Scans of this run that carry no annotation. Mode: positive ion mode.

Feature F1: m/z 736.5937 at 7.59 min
strong (>30%): 227.1999 736.5954
medium (5-30%): 117.0887 143.1059 199.1666 228.2018 255.2299 311.2936 312.2967 733.5100
weak (<5%): 81.0700 200.1755 283.2599 367.3568

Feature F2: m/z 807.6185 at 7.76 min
strong (>30%): 227.1993 255.2307
medium (5-30%): 228.2021 256.2334

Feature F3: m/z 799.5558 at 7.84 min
strong (>30%): 799.5551
medium (5-30%): 545.3275 573.3615
weak (<5%): 227.2011 228.2041 255.2296 256.2329 283.2614 517.3002 546.3290 574.3597 795.5904 796.6055 797.5936

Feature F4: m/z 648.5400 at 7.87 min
strong (>30%): 227.1981 648.5400
medium (5-30%): 228.2046 311.2946

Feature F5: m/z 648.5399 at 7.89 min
strong (>30%): 227.2004 648.5400
medium (5-30%): 228.2021 264.2624
weak (<5%): 133.1063 162.0256 189.1273 199.1671 322.2477 364.2447 406.2356 645.4353 646.5010 646.9285

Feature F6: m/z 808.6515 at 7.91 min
strong (>30%): 171.1366 227.1994 255.2319 311.2939 808.6520
medium (5-30%): 312.2962
weak (<5%): 117.0891 172.1404 173.1479 228.2044 256.2352 283.2571

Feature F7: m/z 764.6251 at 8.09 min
strong (>30%): 764.6242
medium (5-30%): 227.1986 255.2317
weak (<5%): 133.0997 171.1340 199.1676 228.2041 256.2345 283.2611 311.2926

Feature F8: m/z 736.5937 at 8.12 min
strong (>30%): 199.1687 227.1996 255.2305 283.2627 736.5934
medium (5-30%): 171.1375 228.2019 256.2325 284.2650 311.2935
weak (<5%): 200.1711

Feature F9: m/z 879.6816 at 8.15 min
strong (>30%): 227.2001 255.2316 283.2630
medium (5-30%): 228.2036 256.2348 284.2668

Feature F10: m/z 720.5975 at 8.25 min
strong (>30%): 720.5994
medium (5-30%): 199.1701 227.1990 255.2325 308.2927 395.3905
weak (<5%): 171.1376 177.1156 256.2344 306.1359 309.2746 311.2977 396.3849 607.3913

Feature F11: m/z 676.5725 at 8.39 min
strong (>30%): 676.5711
medium (5-30%): 227.1985 255.2298
weak (<5%): 87.0415 115.1095 117.0918 175.1308 177.0841 256.2334 280.2624 283.2610 311.2908 395.3930 674.5833

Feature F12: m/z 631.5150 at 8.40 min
strong (>30%): 227.1998 255.2308
medium (5-30%): 199.1691 228.2035 256.2344 283.2626

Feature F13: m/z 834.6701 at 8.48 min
strong (>30%): 227.1995 309.2777 834.6679
medium (5-30%): 228.2031 283.2626 310.2809 311.2859 832.7246

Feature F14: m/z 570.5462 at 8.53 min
strong (>30%): 284.2935 552.5344 553.5389 570.5453
medium (5-30%): 81.0699 254.2846 266.2828 267.2882 268.2619 285.2986 298.3130 302.3047 534.5242 535.5394

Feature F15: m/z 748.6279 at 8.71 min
strong (>30%): 748.6304
medium (5-30%): 227.1998 283.2638
weak (<5%): 189.0886 255.2304 256.2359 284.2675 309.2780

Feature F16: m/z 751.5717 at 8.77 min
strong (>30%): 751.5698
medium (5-30%): 748.6302
weak (<5%): 93.0672 175.1344 190.1090 227.1997 228.2036 255.2340 283.2661 309.2764 310.2896 311.3007 748.5322 749.6261

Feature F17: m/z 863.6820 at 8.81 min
strong (>30%): 227.1993 255.2305 283.2621 311.2933
medium (5-30%): 228.2022 256.2338 284.2653 312.2963

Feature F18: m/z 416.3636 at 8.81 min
strong (>30%): 151.0745 416.3629
medium (5-30%): 123.0791 150.0661 152.0787 177.0921 191.1054

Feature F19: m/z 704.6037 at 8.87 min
strong (>30%): 704.6027
medium (5-30%): 227.2000 228.2038 255.2283 283.2581 309.2769
weak (<5%): 117.0856 200.1349 284.2662 304.1621 310.2789 350.1527 450.4433 462.2761

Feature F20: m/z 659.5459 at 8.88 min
strong (>30%): 227.1995 255.2308 283.2623
medium (5-30%): 228.2033 256.2342 284.2661
weak (<5%): 311.2944

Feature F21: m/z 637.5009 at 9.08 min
strong (>30%): 637.5024
medium (5-30%): 227.2019 250.2530 264.2694 618.6149 619.6176
weak (<5%): 238.2565 265.2755 278.2835 282.2775 309.2724 311.2995 600.6071 620.6387

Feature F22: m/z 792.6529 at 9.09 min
strong (>30%): 227.1992 311.2937 792.6541
medium (5-30%): 228.2021 255.2303 283.2609 284.2631 312.2958

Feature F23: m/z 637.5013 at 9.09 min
strong (>30%): 250.2525 264.2673 618.6149 637.5012
medium (5-30%): 236.2357 238.2499 311.2996 600.6066 619.6240
weak (<5%): 203.1872 221.1558 251.2509 268.2992 312.2953

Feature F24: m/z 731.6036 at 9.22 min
strong (>30%): 227.1999 255.2318 283.2619 311.2933
medium (5-30%): 228.2036 256.2321 284.2654 312.2958

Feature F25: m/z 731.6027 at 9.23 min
strong (>30%): 227.1998 255.2288 283.2625 311.2932
medium (5-30%): 228.2041 256.2354 284.2639 312.2959

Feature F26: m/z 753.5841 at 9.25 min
strong (>30%): 753.5840
weak (<5%): 85.0994 113.1347 161.1385 188.0674 215.1767 227.1958 255.2296 283.2568 311.2869 312.3000 319.1841 469.3172 751.6353

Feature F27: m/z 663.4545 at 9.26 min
strong (>30%): 327.0771 383.1400 439.2030 495.2657 551.3278 607.3900 663.4526
medium (5-30%): 251.0452 328.0780 384.1402 440.2068 496.2682 552.3279 608.3929

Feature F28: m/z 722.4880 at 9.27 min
strong (>30%): 327.0779 439.2016 495.2646 607.3943 663.4522 664.4591
medium (5-30%): 251.0495 383.1437 440.2134 496.2703 551.3320 608.3887 665.4611 685.4305

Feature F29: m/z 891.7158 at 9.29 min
strong (>30%): 283.2619
medium (5-30%): 255.2312 284.2652 311.2932

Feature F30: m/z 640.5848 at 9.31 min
strong (>30%): 622.5768 623.5785 640.5865
medium (5-30%): 262.2521 263.2594 280.2608 298.2711 311.2958 316.2841 342.3312 385.3487 604.5660 605.5617
weak (<5%): 586.5649

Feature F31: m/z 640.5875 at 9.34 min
strong (>30%): 280.2636 622.5754 623.5778 640.5888
medium (5-30%): 95.0845 262.2516 263.2386 281.2677 298.2746 316.2873 342.3391 604.5661 605.5660 624.5860

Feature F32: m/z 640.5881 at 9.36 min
strong (>30%): 622.5774 623.5815 640.5866
medium (5-30%): 86.0593 149.1296 234.2198 262.2483 280.2637 281.2529 298.2732 604.5703 624.5874
weak (<5%): 161.1362 414.3477

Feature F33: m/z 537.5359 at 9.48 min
strong (>30%): 282.2786 299.3052 537.5350
medium (5-30%): 281.2936 283.2820 300.3058 519.5234
weak (<5%): 310.3068

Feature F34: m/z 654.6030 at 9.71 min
strong (>30%): 636.5925 637.5984 654.6021
medium (5-30%): 262.2540 263.2540 280.2606 281.2645 298.2725 356.3496 618.5807 619.5798 638.5985
weak (<5%): 398.3683 428.3757

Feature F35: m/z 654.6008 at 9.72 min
strong (>30%): 636.5931 637.5925 654.6047
medium (5-30%): 245.2247 262.2486 263.2383 280.2611 298.2753 316.2819 356.3633 428.3761 600.5687 618.5787 638.5974

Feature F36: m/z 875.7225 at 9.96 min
strong (>30%): 283.2625 311.2935
medium (5-30%): 284.2659 312.2974

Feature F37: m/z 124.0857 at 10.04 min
strong (>30%): 124.0862
medium (5-30%): 83.0612

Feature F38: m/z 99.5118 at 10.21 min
strong (>30%): 88.0051 97.0096
medium (5-30%): 79.0178 86.9639 89.0062

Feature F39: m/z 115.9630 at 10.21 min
strong (>30%): 74.9365 92.9464 115.9628
medium (5-30%): 102.9423 110.9563
weak (<5%): 92.0018 93.9568

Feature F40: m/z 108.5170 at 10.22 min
strong (>30%): 85.0469 95.0111 96.0089 97.0084 106.0120
medium (5-30%): 79.9371 80.9293 87.0025 95.0343 97.9335 98.0116 107.0114

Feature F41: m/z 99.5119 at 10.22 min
strong (>30%): 87.0024 88.0036 96.0090 97.0098
medium (5-30%): 78.9990 95.9489 98.0067

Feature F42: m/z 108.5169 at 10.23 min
strong (>30%): 87.0042 89.0019 95.0105 96.0093 97.0098 97.9508 98.0141 106.0131
medium (5-30%): 88.0061 98.9535 103.0169 105.9686

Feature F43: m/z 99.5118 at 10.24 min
strong (>30%): 96.0095 97.0085
medium (5-30%): 74.9382 87.0031 88.0016 88.0335 89.0003 90.9494 98.0079

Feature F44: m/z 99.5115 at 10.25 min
strong (>30%): 87.0024 88.0065 96.0085 97.0087
medium (5-30%): 88.9299 89.9477 98.0049

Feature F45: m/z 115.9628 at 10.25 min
strong (>30%): 74.9366 92.9468 115.9626
medium (5-30%): 76.9314 102.9429 110.9572
weak (<5%): 111.9677

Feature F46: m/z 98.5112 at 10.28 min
strong (>30%): 87.0037 96.0081
medium (5-30%): 86.0054 87.9943 90.9483 95.8692 97.0080

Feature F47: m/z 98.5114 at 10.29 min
strong (>30%): 87.0032 96.0085
medium (5-30%): 86.0049 88.0232 95.0124 96.0837 97.0079

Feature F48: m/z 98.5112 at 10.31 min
strong (>30%): 86.0046 87.0060 96.0071 98.5106
medium (5-30%): 95.5065

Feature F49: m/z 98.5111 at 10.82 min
strong (>30%): 87.0022
medium (5-30%): 78.0004 87.0607 96.0072

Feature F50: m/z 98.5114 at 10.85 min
strong (>30%): 87.0048 96.0085
medium (5-30%): 90.9477 96.1048

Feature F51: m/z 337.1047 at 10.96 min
strong (>30%): 315.8845 335.1699 337.1026
medium (5-30%): 84.9577 150.9889 162.8995 217.0281 246.9754 254.0517 255.0781 291.1285 297.1282 332.2226 332.8159

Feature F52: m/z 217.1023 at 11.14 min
strong (>30%): 217.1048
medium (5-30%): 95.0473 129.1356 133.9277 151.9348 212.0046 212.0702

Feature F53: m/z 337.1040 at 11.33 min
strong (>30%): 337.1047
medium (5-30%): 95.0472 180.1396 191.1504 207.0755 208.9710 214.8626 226.9163 231.0499 232.8801 295.2729 308.8528 314.1137 326.2252

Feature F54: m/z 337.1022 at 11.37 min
strong (>30%): 337.1007
medium (5-30%): 149.1339 168.9770 174.9739 224.1255 225.1328 257.0676 259.1964 284.8362 296.1545 306.9756 312.1921 335.1650 335.2232

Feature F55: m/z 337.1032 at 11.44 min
strong (>30%): 337.1080
medium (5-30%): 218.9025 229.0736 245.1207 250.8481 281.8674 313.2737 333.1482 335.2212

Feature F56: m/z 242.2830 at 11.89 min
strong (>30%): 242.2825
weak (<5%): 106.0336

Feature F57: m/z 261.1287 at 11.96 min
strong (>30%): 261.1293
medium (5-30%): 241.2595

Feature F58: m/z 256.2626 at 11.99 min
strong (>30%): 256.2642
medium (5-30%): 88.0763 111.0502 196.1753 250.9137
weak (<5%): 85.0993

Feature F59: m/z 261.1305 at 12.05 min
strong (>30%): 261.1284
medium (5-30%): 132.9669 259.1074

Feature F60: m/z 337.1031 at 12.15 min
strong (>30%): 337.1030
medium (5-30%): 89.0589 109.1027 151.0950 171.1303 175.0764 220.8780 224.1251 266.9905 303.3058 313.1816 335.2516

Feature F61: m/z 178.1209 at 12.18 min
strong (>30%): 178.1215
medium (5-30%): 119.0437 121.0734 135.9800

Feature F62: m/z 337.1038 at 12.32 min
strong (>30%): 337.1018
medium (5-30%): 83.0845 125.0326 128.9518 135.1166 142.0837 199.9333 202.1976 249.2309 289.8706 291.2764 306.8635 319.3113 335.1644

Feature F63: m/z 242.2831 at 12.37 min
strong (>30%): 242.2859
medium (5-30%): 85.9407 155.0877 197.1854
weak (<5%): 150.0454

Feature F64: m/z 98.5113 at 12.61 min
strong (>30%): 87.0038 96.0075
medium (5-30%): 77.9990 88.8785

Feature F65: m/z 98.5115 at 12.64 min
strong (>30%): 87.0031 96.0080
medium (5-30%): 74.9519 86.0042 90.9504

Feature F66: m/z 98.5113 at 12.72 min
strong (>30%): 87.0044 96.0091 97.0089
medium (5-30%): 89.9528 95.0091 96.0933

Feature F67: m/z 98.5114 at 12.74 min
strong (>30%): 87.0039 96.0088 97.0069
medium (5-30%): 88.0035 90.9496 94.9997 95.0939 95.9848
weak (<5%): 79.9946 88.9980

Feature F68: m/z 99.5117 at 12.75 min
strong (>30%): 87.0034 96.0084 97.0090
medium (5-30%): 75.9366 80.9296 83.9954 86.9713 88.0009 88.0397 97.1316
weak (<5%): 97.0620

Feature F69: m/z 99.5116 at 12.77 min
strong (>30%): 87.0038 96.0079 97.0091
medium (5-30%): 86.9831 88.0038 88.0238 98.0067
weak (<5%): 87.0576

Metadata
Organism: Homo sapiens
Instrument: maXis
Extract: 90% ethanol
Material: feces (swab extract)
Study: AMG 500 09202016
Accession: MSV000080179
